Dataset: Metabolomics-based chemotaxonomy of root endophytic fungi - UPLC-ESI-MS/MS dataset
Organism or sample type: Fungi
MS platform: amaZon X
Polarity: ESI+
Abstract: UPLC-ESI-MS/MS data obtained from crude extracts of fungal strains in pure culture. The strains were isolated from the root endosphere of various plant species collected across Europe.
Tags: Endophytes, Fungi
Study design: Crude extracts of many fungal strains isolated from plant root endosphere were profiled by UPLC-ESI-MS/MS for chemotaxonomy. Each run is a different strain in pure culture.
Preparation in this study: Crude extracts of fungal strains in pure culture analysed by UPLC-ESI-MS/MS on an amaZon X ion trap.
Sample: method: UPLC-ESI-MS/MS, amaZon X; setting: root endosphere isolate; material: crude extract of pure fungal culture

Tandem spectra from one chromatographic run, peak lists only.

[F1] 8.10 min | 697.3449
423.101 | 9999; 391.063 | 4106; 679.129 | 2702; 424.079 | 2317; 523.076 | 1904; 409.027 | 1799; 579.076 | 1387; 680.154 | 1349; 681.049 | 1184; 677.026 | 1005; 547.055 | 989; 392.015 | 966; 441.055 | 811; 561.109 | 775; 387.024 | 750; 647.104 | 731; 505.129 | 659; 375.012 | 613; 664.081 | 612; 381.055 | 597; 633.092 | 570; 495.059 | 531

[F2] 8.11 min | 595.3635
401.023 | 9999; 577.186 | 5893; 402.036 | 2472; 387.028 | 2236; 578.215 | 2065; 563.041 | 1438; 402.998 | 1183; 209.017 | 1006; 579.148 | 792; 385.051 | 745; 195.049 | 640; 383.066 | 619; 400.067 | 615; 564.057 | 603; 534.992 | 581; 553.099 | 478; 386.015 | 457; 575.961 | 455; 368.981 | 411; 384.016 | 338; 564.931 | 335; 545.072 | 331

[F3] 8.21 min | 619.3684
387.087 | 9999; 425.015 | 8705; 601.074 | 8310; 427.041 | 5883; 247.052 | 5439; 603.034 | 5195; 235.071 | 4191; 587.078 | 3984; 602.088 | 3769; 409.042 | 2780; 576.045 | 2707; 586.094 | 2644; 426.041 | 2507; 577.060 | 2336; 408.054 | 2068; 561.087 | 2054; 600.049 | 2012; 585.087 | 1813; 519.021 | 1750; 388.025 | 1703; 411.072 | 1549; 509.086 | 1537

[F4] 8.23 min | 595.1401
577.216 | 9999; 401.042 | 4426; 387.035 | 3132; 563.010 | 2363; 578.266 | 2159; 209.037 | 1490; 402.041 | 1097; 576.008 | 1071; 383.030 | 964; 402.993 | 912; 195.039 | 791; 385.020 | 744; 400.129 | 698; 551.057 | 574; 533.121 | 554; 388.057 | 552; 564.027 | 549; 386.015 | 472; 535.029 | 470; 575.022 | 449; 399.049 | 446; 553.972 | 427

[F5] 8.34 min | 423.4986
407.112 | 9999; 383.086 | 4594; 232.993 | 3252; 251.063 | 3134; 397.037 | 3127; 405.155 | 2384; 369.143 | 1937; 200.944 | 1887; 393.011 | 1854; 231.018 | 1611; 381.080 | 1512; 312.952 | 1470; 310.151 | 1449; 406.235 | 1344; 351.102 | 1316; 195.071 | 1296; 353.088 | 1289; 416.316 | 1279; 341.047 | 1229; 241.041 | 1225; 261.105 | 1221; 365.138 | 1217

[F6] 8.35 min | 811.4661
425.040 | 9999; 619.033 | 9979; 617.032 | 8202; 575.044 | 7323; 791.132 | 6537; 779.110 | 5063; 793.122 | 4597; 615.053 | 4287; 577.042 | 3098; 777.066 | 2766; 792.158 | 2539; 601.063 | 2510; 424.030 | 2429; 426.064 | 2322; 423.056 | 2237; 794.153 | 2063; 618.091 | 1876; 603.065 | 1721; 615.968 | 1691; 620.079 | 1680; 599.103 | 1633; 409.089 | 1542

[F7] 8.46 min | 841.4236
423.051 | 9999; 647.049 | 4231; 424.016 | 3347; 649.057 | 3137; 809.103 | 1938; 648.044 | 1142; 425.028 | 892; 650.066 | 787; 439.049 | 690; 821.158 | 589; 823.085 | 498; 617.040 | 422; 391.027 | 422; 810.129 | 413; 822.146 | 377; 247.006 | 334; 407.043 | 325; 807.141 | 304; 674.967 | 293; 646.015 | 275; 455.037 | 274; 633.078 | 242

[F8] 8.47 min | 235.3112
159.109 | 9999; 189.142 | 9125; 175.079 | 7553; 191.120 | 6811; 203.072 | 5541; 185.082 | 4004; 157.084 | 3645; 176.101 | 3432; 193.081 | 3015; 147.088 | 2900; 207.143 | 2661; 131.119 | 2583; 161.068 | 2010; 217.072 | 1872; 119.104 | 1549; 179.130 | 1545; 117.097 | 1465; 151.114 | 1014; 202.026 | 751; 144.114 | 569; 165.082 | 549; 105.091 | 549

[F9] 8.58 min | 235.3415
189.070 | 9999; 159.062 | 5078; 191.099 | 4797; 175.072 | 4467; 203.011 | 4467; 205.030 | 3728; 207.059 | 3430; 185.136 | 2365; 147.137 | 2243; 217.103 | 2069; 157.127 | 2066; 193.033 | 1783; 176.064 | 1444; 202.048 | 1316; 131.144 | 1297; 165.045 | 1247; 144.057 | 1171; 140.967 | 1016; 151.015 | 956; 117.138 | 912; 190.123 | 762; 173.997 | 740

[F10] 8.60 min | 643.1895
625.058 | 9999; 623.109 | 6062; 613.056 | 5256; 599.203 | 4863; 407.989 | 4774; 624.143 | 3906; 600.212 | 3542; 618.373 | 3013; 601.148 | 2967; 626.142 | 2947; 581.013 | 2842; 611.137 | 2838; 347.193 | 2453; 612.016 | 2402; 556.328 | 2395; 538.238 | 2313; 511.438 | 2255; 558.933 | 2200; 555.203 | 2179; 607.065 | 2152; 597.020 | 2142; 481.018 | 1848

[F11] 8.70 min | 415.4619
119.115 | 9999; 295.041 | 3645; 277.042 | 1935; 133.073 | 1560; 120.145 | 1350; 397.188 | 1046; 126.991 | 516; 117.001 | 389; 279.005 | 370; 151.097 | 357; 248.034 | 289; 279.232 | 280; 247.121 | 250; 296.190 | 239; 120.998 | 229; 114.991 | 222; 248.991 | 219; 278.038 | 205; 398.907 | 189; 251.024 | 186; 384.678 | 169; 143.052 | 168

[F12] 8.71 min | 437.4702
303.140 | 9999; 407.123 | 2534; 424.397 | 2331; 418.928 | 1351; 305.210 | 1219; 287.778 | 1216; 304.052 | 1155; 284.951 | 1001; 405.367 | 981; 152.090 | 959; 415.367 | 876; 377.131 | 828; 393.049 | 820; 375.397 | 808; 411.334 | 677; 421.140 | 676; 243.061 | 661; 276.116 | 661; 379.161 | 634; 385.147 | 626; 378.086 | 622; 367.224 | 579

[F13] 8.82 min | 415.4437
119.100 | 9999; 397.145 | 4030; 295.048 | 2732; 398.151 | 1151; 133.012 | 1003; 399.000 | 756; 279.001 | 692; 387.047 | 677; 247.020 | 614; 193.004 | 482; 120.061 | 459; 374.991 | 453; 277.032 | 448; 126.893 | 438; 331.024 | 312; 207.022 | 303; 259.035 | 298; 144.921 | 293; 117.083 | 281; 225.012 | 279; 385.059 | 271; 395.968 | 266

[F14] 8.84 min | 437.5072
303.095 | 9999; 419.234 | 3183; 409.068 | 3132; 377.145 | 2055; 429.741 | 1832; 321.074 | 1677; 418.218 | 1615; 408.167 | 1570; 323.131 | 1450; 251.040 | 1411; 393.182 | 1356; 379.232 | 1343; 419.994 | 1326; 304.084 | 1317; 421.196 | 1308; 353.133 | 1011; 229.018 | 928; 309.085 | 897; 402.204 | 889; 168.897 | 802; 307.116 | 801; 152.168 | 787

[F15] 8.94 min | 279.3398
223.041 | 9999; 221.139 | 4890; 260.972 | 3005; 156.897 | 2871; 243.061 | 2871; 180.095 | 2766; 191.053 | 2700; 238.116 | 2539; 201.022 | 2444; 217.022 | 2226; 259.056 | 1809; 121.146 | 1603; 194.147 | 1388; 192.990 | 1371; 149.177 | 1354; 169.115 | 1302; 263.990 | 1248; 140.897 | 1244; 175.045 | 975; 260.178 | 967; 235.210 | 931; 142.990 | 712

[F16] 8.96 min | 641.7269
449.138 | 9999; 613.051 | 7665; 421.076 | 4482; 450.121 | 3508; 614.068 | 3352; 623.267 | 1589; 609.101 | 1390; 422.057 | 1343; 555.182 | 1163; 387.093 | 853; 451.153 | 752; 409.015 | 736; 447.065 | 666; 604.929 | 630; 410.046 | 583; 623.971 | 579; 599.209 | 561; 407.056 | 483; 401.022 | 481; 419.133 | 471; 405.080 | 459; 493.898 | 458

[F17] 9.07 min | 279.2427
161.128 | 9999; 241.991 | 9604; 159.142 | 9149; 222.944 | 8007; 274.963 | 6562; 114.959 | 6132; 225.053 | 5864; 223.096 | 5834; 133.053 | 4917; 241.058 | 4558; 175.115 | 4487; 180.052 | 4453; 259.213 | 4199; 219.178 | 3820; 213.052 | 3789; 194.991 | 3706; 193.053 | 3332; 109.138 | 3303; 199.115 | 2822; 181.053 | 2497; 147.927 | 2403; 149.147 | 2226

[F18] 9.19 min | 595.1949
577.248 | 9999; 401.056 | 5771; 578.207 | 2605; 387.140 | 1556; 402.057 | 1383; 208.997 | 909; 511.285 | 585; 575.018 | 573; 195.066 | 560; 388.128 | 518; 576.418 | 483; 385.059 | 480; 399.093 | 454; 579.256 | 450; 403.085 | 408; 433.182 | 349; 551.134 | 347; 535.118 | 330; 532.142 | 310; 357.010 | 309; 544.994 | 297; 565.052 | 265

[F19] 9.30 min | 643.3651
410.070 | 9999; 451.080 | 4938; 411.049 | 4621; 215.976 | 1915; 412.084 | 1440; 452.118 | 922; 216.990 | 705; 537.303 | 545; 257.049 | 457; 215.017 | 441; 218.029 | 409; 611.114 | 373; 413.104 | 318; 625.211 | 311; 201.011 | 296; 409.066 | 292; 600.171 | 281; 612.051 | 232; 610.873 | 213; 614.773 | 203; 617.135 | 203; 394.858 | 200

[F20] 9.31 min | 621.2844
387.053 | 9999; 547.115 | 1765; 579.070 | 1328; 388.056 | 1272; 195.033 | 1158; 589.102 | 1134; 590.102 | 724; 548.077 | 630; 603.100 | 588; 561.175 | 559; 425.006 | 449; 529.080 | 406; 233.092 | 383; 429.122 | 365; 603.973 | 303; 196.034 | 290; 355.105 | 288; 384.097 | 263; 580.053 | 256; 530.084 | 253; 580.880 | 246; 544.960 | 242

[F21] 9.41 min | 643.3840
410.078 | 9999; 411.058 | 4333; 451.103 | 3225; 216.005 | 1529; 412.058 | 981; 452.134 | 733; 599.238 | 616; 217.006 | 568; 625.175 | 479; 627.048 | 464; 425.048 | 361; 215.002 | 346; 624.021 | 280; 625.580 | 254; 611.087 | 224; 629.398 | 220; 577.866 | 208; 538.462 | 203; 600.127 | 202; 641.284 | 195; 409.074 | 180; 555.232 | 175

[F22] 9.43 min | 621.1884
387.064 | 9999; 547.105 | 1539; 195.020 | 1418; 388.090 | 1400; 579.114 | 1302; 529.133 | 745; 589.058 | 543; 603.088 | 515; 548.092 | 510; 427.106 | 475; 354.994 | 353; 424.975 | 353; 561.092 | 345; 407.006 | 327; 530.130 | 291; 233.044 | 286; 578.098 | 222; 579.535 | 207; 602.188 | 204; 345.006 | 192; 356.003 | 170; 601.111 | 166

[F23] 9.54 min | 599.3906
581.079 | 9999; 555.227 | 8164; 403.046 | 6957; 400.089 | 5973; 511.174 | 5953; 537.118 | 5280; 195.099 | 4644; 556.151 | 3657; 580.052 | 3487; 459.262 | 3471; 536.121 | 3301; 592.063 | 3040; 353.112 | 2842; 361.057 | 2719; 553.199 | 2713; 583.219 | 2682; 583.910 | 2417; 314.271 | 2397; 581.528 | 2375; 540.277 | 2347; 493.254 | 2332; 386.157 | 2290

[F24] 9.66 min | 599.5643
401.160 | 9999; 201.061 | 6425; 329.195 | 3047; 383.128 | 2600; 511.226 | 1875; 311.013 | 1828; 555.189 | 1622; 529.236 | 1323; 583.085 | 1014; 183.046 | 847; 255.152 | 793; 581.216 | 665; 591.551 | 655; 581.834 | 641; 586.553 | 640; 405.067 | 635; 467.176 | 622; 580.994 | 570; 449.154 | 550; 349.071 | 497; 582.146 | 461; 523.054 | 428

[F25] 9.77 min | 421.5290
152.005 | 9999; 361.159 | 5981; 293.079 | 5092; 180.030 | 2147; 295.125 | 1745; 207.046 | 1532; 181.002 | 1462; 294.102 | 1262; 265.075 | 941; 362.161 | 925; 266.048 | 901; 206.098 | 738; 153.007 | 662; 235.050 | 599; 249.059 | 445; 237.925 | 441; 179.232 | 414; 296.040 | 399; 279.108 | 385; 363.032 | 336; 236.159 | 315; 371.805 | 312

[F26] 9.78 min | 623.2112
605.078 | 9999; 551.122 | 9115; 388.994 | 6728; 423.205 | 5995; 621.361 | 5380; 477.246 | 5331; 578.237 | 5224; 374.985 | 5082; 569.222 | 4157; 606.975 | 3479; 606.047 | 3447; 351.077 | 3017; 495.086 | 2856; 593.151 | 2727; 227.037 | 2724; 387.946 | 2705; 371.171 | 2688; 357.055 | 2676; 563.061 | 2676; 386.849 | 2656; 387.094 | 2422; 595.116 | 2368

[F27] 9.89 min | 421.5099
293.100 | 9999; 361.137 | 7065; 152.051 | 5019; 179.998 | 2063; 295.110 | 1860; 181.044 | 1410; 362.169 | 1085; 403.159 | 1028; 263.070 | 960; 266.043 | 699; 235.089 | 646; 409.874 | 571; 294.129 | 540; 291.055 | 522; 206.993 | 511; 379.162 | 492; 238.118 | 474; 277.132 | 467; 363.665 | 465; 265.078 | 395; 153.080 | 385; 293.761 | 367

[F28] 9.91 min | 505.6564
489.177 | 9999; 349.113 | 7333; 299.138 | 4052; 490.217 | 2307; 293.091 | 1174; 350.136 | 1108; 461.163 | 833; 348.130 | 742; 351.086 | 679; 445.187 | 569; 488.084 | 550; 300.125 | 550; 487.141 | 456; 401.148 | 340; 255.065 | 331; 459.274 | 298; 467.741 | 294; 421.010 | 281; 469.247 | 280; 485.696 | 269; 311.073 | 258; 426.308 | 243

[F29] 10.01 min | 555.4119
511.252 | 9999; 536.202 | 6103; 537.276 | 5732; 519.227 | 5605; 492.842 | 5268; 520.130 | 5082; 491.156 | 3823; 546.773 | 3589; 538.276 | 3520; 329.030 | 3344; 467.275 | 3213; 493.165 | 2768; 543.991 | 2705; 296.345 | 2358; 222.053 | 2258; 389.897 | 2258; 449.112 | 2250; 512.116 | 2239; 512.984 | 2108; 510.062 | 2102; 529.959 | 2082; 345.172 | 2047

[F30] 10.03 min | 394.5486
277.165 | 9999; 339.223 | 7821; 227.068 | 6542; 376.240 | 5488; 179.936 | 3261; 377.256 | 3132; 269.193 | 2654; 165.055 | 1781; 268.072 | 1708; 321.116 | 1543; 295.287 | 1463; 183.050 | 1371; 199.083 | 1295; 375.325 | 1132; 355.304 | 1113; 347.210 | 1070; 283.145 | 1039; 322.231 | 1002; 293.016 | 986; 276.116 | 966; 333.174 | 965; 318.130 | 961

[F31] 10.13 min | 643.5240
599.222 | 9999; 625.169 | 6968; 440.983 | 6378; 493.279 | 2730; 626.113 | 2599; 537.202 | 2494; 436.156 | 2456; 511.305 | 2238; 615.063 | 2205; 631.085 | 2176; 624.139 | 2165; 616.148 | 2141; 612.398 | 2128; 600.121 | 2087; 541.263 | 2054; 435.188 | 1930; 616.986 | 1845; 618.428 | 1843; 626.319 | 1806; 441.987 | 1800; 579.803 | 1770; 522.246 | 1768

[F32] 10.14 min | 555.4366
511.157 | 9999; 490.272 | 3899; 493.290 | 3747; 537.088 | 3715; 536.253 | 3515; 464.116 | 3374; 539.064 | 2500; 423.043 | 2398; 329.051 | 2285; 513.053 | 2240; 518.937 | 2058; 497.044 | 2005; 425.491 | 1715; 317.166 | 1704; 494.951 | 1629; 531.053 | 1627; 538.002 | 1534; 279.274 | 1420; 443.210 | 1402; 343.084 | 1362; 328.165 | 1360; 539.329 | 1351

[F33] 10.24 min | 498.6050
480.354 | 9999; 481.330 | 3198; 236.094 | 1045; 482.390 | 481; 144.122 | 190; 237.198 | 125

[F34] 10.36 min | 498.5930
480.332 | 9999; 481.299 | 3691; 482.347 | 1052; 236.162 | 866; 479.245 | 414; 483.304 | 353; 437.249 | 303; 171.126 | 301; 154.079 | 249; 455.086 | 226; 375.178 | 127; 421.080 | 125; 458.347 | 112; 451.164 | 108; 360.116 | 104; 357.130 | 101

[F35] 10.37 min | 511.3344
293.058 | 9999; 393.180 | 4492; 152.019 | 4148; 294.097 | 1435; 337.101 | 1327; 349.154 | 980; 293.899 | 934; 407.108 | 900; 394.187 | 880; 181.018 | 772; 295.077 | 705; 265.991 | 702; 467.112 | 666; 235.131 | 651; 180.009 | 488; 391.291 | 472; 451.102 | 468; 276.980 | 463; 492.217 | 439; 449.265 | 437; 311.097 | 434; 279.107 | 397

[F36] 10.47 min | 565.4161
445.233 | 9999; 505.199 | 8490; 295.093 | 4033; 293.106 | 3464; 446.223 | 3125; 506.250 | 2846; 296.137 | 530; 507.160 | 292; 447.267 | 291; 294.097 | 244; 546.140 | 186; 311.055 | 175; 251.062 | 159; 423.140 | 130; 247.178 | 119; 386.241 | 109; 482.212 | 104; 180.956 | 100

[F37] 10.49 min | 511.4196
293.081 | 9999; 385.230 | 6562; 393.120 | 5405; 467.166 | 4126; 465.116 | 3193; 432.240 | 3012; 151.985 | 2607; 492.207 | 2505; 383.067 | 2499; 295.015 | 2463; 451.204 | 2398; 494.681 | 2345; 493.193 | 2242; 294.071 | 2114; 327.130 | 1909; 337.144 | 1876; 346.119 | 1798; 180.070 | 1557; 337.908 | 1440; 468.079 | 1439; 327.363 | 1434; 431.263 | 1291

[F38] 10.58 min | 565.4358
505.219 | 9999; 445.240 | 6825; 295.086 | 4079; 293.078 | 3396; 506.239 | 2632; 446.228 | 2478; 296.139 | 1003; 447.291 | 641; 251.084 | 306; 294.129 | 268; 507.174 | 251; 546.181 | 234; 311.093 | 231; 451.956 | 224; 542.154 | 188; 535.170 | 183; 547.186 | 170; 429.240 | 160; 341.824 | 155; 453.933 | 154; 536.431 | 132; 385.231 | 126

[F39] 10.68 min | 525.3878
293.077 | 9999; 407.140 | 5527; 152.024 | 3879; 337.094 | 1929; 363.177 | 1678; 408.172 | 1587; 294.109 | 1550; 421.132 | 1295; 180.008 | 1124; 277.051 | 1048; 181.039 | 991; 465.211 | 660; 235.003 | 597; 295.071 | 489; 338.229 | 444; 255.043 | 406; 405.136 | 385; 279.086 | 345; 153.037 | 343; 249.029 | 334; 422.124 | 303; 423.194 | 268

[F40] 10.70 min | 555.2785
539.315 | 9999; 535.446 | 6684; 449.056 | 5009; 511.166 | 4619; 513.101 | 4182; 537.241 | 4030; 243.210 | 3610; 510.388 | 3132; 493.213 | 2983; 371.145 | 2881; 405.219 | 2834; 383.391 | 2490; 538.067 | 2473; 534.180 | 2470; 512.027 | 2457; 512.205 | 2440; 474.251 | 2433; 536.081 | 2337; 520.144 | 2254; 479.803 | 2175; 389.959 | 1940; 523.116 | 1930

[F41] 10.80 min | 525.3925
293.081 | 9999; 152.021 | 3850; 393.149 | 3305; 294.049 | 3252; 295.084 | 2544; 421.181 | 2464; 337.132 | 2409; 180.018 | 2082; 361.202 | 1908; 407.173 | 1383; 363.096 | 1124; 181.020 | 1108; 235.160 | 1014; 277.086 | 738; 266.075 | 641; 195.001 | 540; 405.241 | 532; 422.140 | 503; 279.084 | 499; 362.132 | 362; 408.175 | 347; 255.009 | 337

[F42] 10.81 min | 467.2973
236.097 | 9999; 349.135 | 9189; 235.083 | 4006; 195.001 | 2250; 237.163 | 2113; 221.047 | 1960; 350.160 | 1938; 279.152 | 1891; 305.161 | 1484; 178.998 | 1124; 207.964 | 956; 221.211 | 795; 213.117 | 769; 363.221 | 714; 347.084 | 699; 464.158 | 684; 137.047 | 639; 224.964 | 627; 451.218 | 588; 407.177 | 535; 238.997 | 497; 448.252 | 376

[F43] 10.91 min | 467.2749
236.117 | 9999; 235.097 | 4875; 221.085 | 3159; 349.164 | 2284; 335.107 | 1985; 237.087 | 1842; 179.018 | 1313; 279.132 | 1218; 303.137 | 1055; 194.999 | 847; 225.047 | 685; 255.072 | 638; 193.188 | 618; 151.045 | 469; 355.008 | 456; 177.133 | 440; 137.060 | 429; 449.991 | 407; 363.098 | 363; 219.153 | 357; 305.146 | 353; 251.045 | 338

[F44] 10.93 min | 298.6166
279.987 | 9999; 279.150 | 8207; 270.248 | 4707; 180.110 | 3010; 123.147 | 3003; 180.946 | 2722; 133.051 | 2676; 184.147 | 2556; 266.147 | 1799; 202.021 | 1794; 115.961 | 1677; 173.053 | 1616; 182.994 | 1361; 257.053 | 1226; 254.089 | 1155; 233.933 | 1127; 165.084 | 1104; 265.209 | 1033; 186.208 | 933; 121.115 | 929; 113.116 | 732; 209.053 | 662

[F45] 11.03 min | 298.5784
279.887 | 9999; 279.183 | 4311; 180.012 | 2391; 261.217 | 1948; 233.241 | 1493; 126.993 | 1379; 288.897 | 1327; 281.115 | 1276; 245.195 | 1131; 158.109 | 1103; 270.241 | 1087; 240.084 | 998; 203.022 | 997; 259.147 | 992; 171.053 | 950; 241.109 | 915; 112.971 | 894; 251.089 | 868; 280.291 | 865; 269.050 | 790; 296.024 | 765; 132.990 | 667

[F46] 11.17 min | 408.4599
376.222 | 9999; 178.002 | 3161; 377.122 | 2578; 220.084 | 1323; 280.116 | 920; 266.968 | 914; 304.084 | 838; 377.386 | 817; 320.140 | 763; 348.023 | 708; 188.960 | 636; 390.241 | 626; 378.399 | 500; 149.053 | 450; 232.210 | 449; 252.959 | 439; 266.053 | 436; 318.928 | 417; 179.084 | 408; 321.022 | 377; 347.303 | 373; 318.147 | 369

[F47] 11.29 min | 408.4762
376.189 | 9999; 363.308 | 9530; 133.039 | 8500; 178.000 | 7319; 377.187 | 4753; 239.110 | 3801; 257.123 | 2810; 301.189 | 2356; 177.045 | 2149; 293.151 | 2108; 219.950 | 1976; 364.237 | 1957; 211.105 | 1922; 240.048 | 1870; 391.245 | 1750; 265.130 | 1699; 280.197 | 1586; 171.161 | 1452; 348.076 | 1365; 150.986 | 1237; 389.189 | 1167; 147.921 | 1151

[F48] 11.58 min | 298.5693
179.969 | 9999; 280.130 | 9872; 279.129 | 6210; 279.746 | 5268; 134.084 | 5122; 268.210 | 3801; 155.928 | 3037; 278.929 | 2861; 112.898 | 2688; 284.178 | 2434; 236.209 | 2353; 254.085 | 1780; 116.960 | 1535; 100.117 | 1223; 118.084 | 1105; 181.085 | 1076; 228.055 | 1058; 238.929 | 1048; 262.957 | 863; 224.989 | 592; 178.923 | 588

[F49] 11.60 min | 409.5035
267.119 | 9999; 309.224 | 4030; 321.180 | 3535; 213.064 | 3437; 391.214 | 2497; 268.127 | 2209; 251.152 | 1947; 295.130 | 1631; 265.070 | 1479; 310.210 | 1210; 185.123 | 1180; 249.135 | 1178; 307.155 | 952; 263.115 | 946; 195.054 | 787; 392.211 | 715; 293.149 | 706; 322.175 | 706; 237.123 | 642; 165.065 | 617; 225.094 | 609; 376.251 | 522

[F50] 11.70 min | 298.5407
255.098 | 9999; 180.031 | 9735; 288.897 | 8573; 281.173 | 6948; 253.097 | 5966; 278.930 | 5634; 280.105 | 5434; 282.084 | 4897; 286.334 | 4794; 217.053 | 4672; 229.135 | 4443; 272.991 | 4204; 265.147 | 4011; 239.021 | 3296; 243.147 | 3152; 262.022 | 2986; 160.084 | 2881; 270.053 | 2873; 213.115 | 2785; 214.991 | 2690; 262.997 | 2614; 279.109 | 2600

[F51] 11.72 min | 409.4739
391.248 | 9999; 267.117 | 4995; 321.175 | 3361; 309.222 | 3176; 392.225 | 2146; 373.228 | 1953; 363.264 | 1719; 381.231 | 1712; 195.118 | 1515; 268.091 | 1501; 283.109 | 1360; 197.119 | 1327; 335.167 | 1271; 353.180 | 1213; 285.153 | 1099; 339.231 | 1099; 265.144 | 1073; 239.142 | 1000; 376.154 | 949; 295.152 | 922; 185.127 | 912; 213.091 | 909

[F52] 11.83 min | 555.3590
511.151 | 9999; 371.173 | 9301; 538.274 | 6806; 537.128 | 5678; 537.523 | 5263; 296.235 | 4587; 297.174 | 3818; 539.485 | 3481; 539.217 | 3232; 298.225 | 3144; 512.977 | 2785; 236.023 | 2485; 328.071 | 2485; 535.425 | 2450; 532.055 | 2379; 222.044 | 2369; 480.189 | 2342; 283.108 | 2292; 300.064 | 2217; 473.206 | 2063; 518.291 | 2057; 534.903 | 1996

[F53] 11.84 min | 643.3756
597.274 | 9999; 625.172 | 7913; 599.236 | 6201; 596.104 | 6010; 583.142 | 4557; 615.186 | 4554; 623.369 | 4496; 600.252 | 4098; 595.194 | 3872; 255.191 | 3617; 415.137 | 2837; 616.172 | 2761; 371.122 | 2563; 641.323 | 2393; 598.243 | 2216; 509.035 | 2182; 284.259 | 2080; 493.271 | 2065; 624.149 | 1998; 599.453 | 1799; 511.173 | 1608; 581.022 | 1590

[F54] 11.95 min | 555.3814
297.305 | 9999; 536.063 | 6191; 298.256 | 5927; 296.307 | 5717; 371.232 | 5659; 511.184 | 5590; 538.383 | 4528; 372.250 | 4213; 467.193 | 3755; 474.190 | 3564; 470.073 | 3510; 546.835 | 3510; 539.203 | 3076; 413.444 | 2737; 327.208 | 2614; 540.444 | 2593; 542.935 | 2573; 300.263 | 2561; 493.076 | 2478; 537.293 | 2389; 476.971 | 2383; 534.425 | 2313

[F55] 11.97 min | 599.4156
555.213 | 9999; 581.214 | 4065; 578.978 | 2718; 553.448 | 2563; 565.773 | 2336; 513.112 | 2157; 580.249 | 1992; 539.132 | 1693; 419.056 | 1654; 580.472 | 1568; 449.279 | 1476; 415.272 | 1455; 561.462 | 1440; 556.279 | 1436; 467.137 | 1401; 568.084 | 1394; 347.193 | 1360; 423.260 | 1312; 562.501 | 1294; 555.527 | 1264; 440.202 | 1261; 515.366 | 1224

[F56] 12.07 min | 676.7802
563.247 | 9999; 336.149 | 9408; 549.273 | 4497; 350.151 | 4116; 463.287 | 2297; 564.276 | 2186; 337.125 | 1368; 218.096 | 1217; 449.215 | 1209; 351.189 | 1001; 550.210 | 998; 464.212 | 907; 368.138 | 864; 354.143 | 778; 232.125 | 657; 450.172 | 600; 565.291 | 333; 481.324 | 292; 338.123 | 231; 219.075 | 229; 236.087 | 226; 633.265 | 200

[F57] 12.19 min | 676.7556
336.170 | 9999; 563.247 | 8710; 549.276 | 5986; 350.157 | 4938; 255.087 | 4758; 463.232 | 3525; 449.231 | 2737; 564.365 | 1877; 481.193 | 1869; 337.166 | 1693; 232.088 | 1127; 354.154 | 1103; 351.153 | 1073; 218.070 | 1048; 550.311 | 841; 641.073 | 698; 368.261 | 682; 657.201 | 667; 464.197 | 598; 338.153 | 582; 467.234 | 487; 236.051 | 449

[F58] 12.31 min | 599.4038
555.255 | 9999; 581.237 | 3569; 556.160 | 3532; 423.265 | 3122; 410.835 | 2805; 582.233 | 2340; 537.258 | 2166; 527.106 | 2098; 258.928 | 1856; 342.188 | 1762; 552.362 | 1746; 444.145 | 1686; 357.081 | 1682; 377.118 | 1608; 538.355 | 1526; 579.534 | 1460; 449.221 | 1388; 567.257 | 1348; 243.085 | 1223; 583.141 | 1195; 303.077 | 1147; 553.055 | 1095

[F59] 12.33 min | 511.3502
491.234 | 9999; 489.911 | 8568; 488.567 | 8515; 489.085 | 8100; 283.129 | 8017; 487.802 | 6635; 492.138 | 6572; 327.130 | 5815; 397.202 | 5683; 492.400 | 5195; 492.897 | 4790; 467.192 | 4611; 493.183 | 4592; 489.595 | 4572; 414.107 | 4541; 355.168 | 4004; 488.258 | 3950; 490.670 | 3740; 371.228 | 3728; 287.017 | 3564; 471.044 | 3447; 494.199 | 3342

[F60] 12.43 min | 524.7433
359.195 | 9999; 313.250 | 6557; 360.173 | 3769; 359.683 | 3454; 360.679 | 1437; 314.282 | 1185; 357.701 | 1062; 358.174 | 984; 361.165 | 671; 479.227 | 495; 331.264 | 462; 481.206 | 405; 387.060 | 396; 389.011 | 324; 387.305 | 309; 240.091 | 290; 405.159 | 262; 480.237 | 258; 239.144 | 254; 327.138 | 202; 362.334 | 197; 332.016 | 183
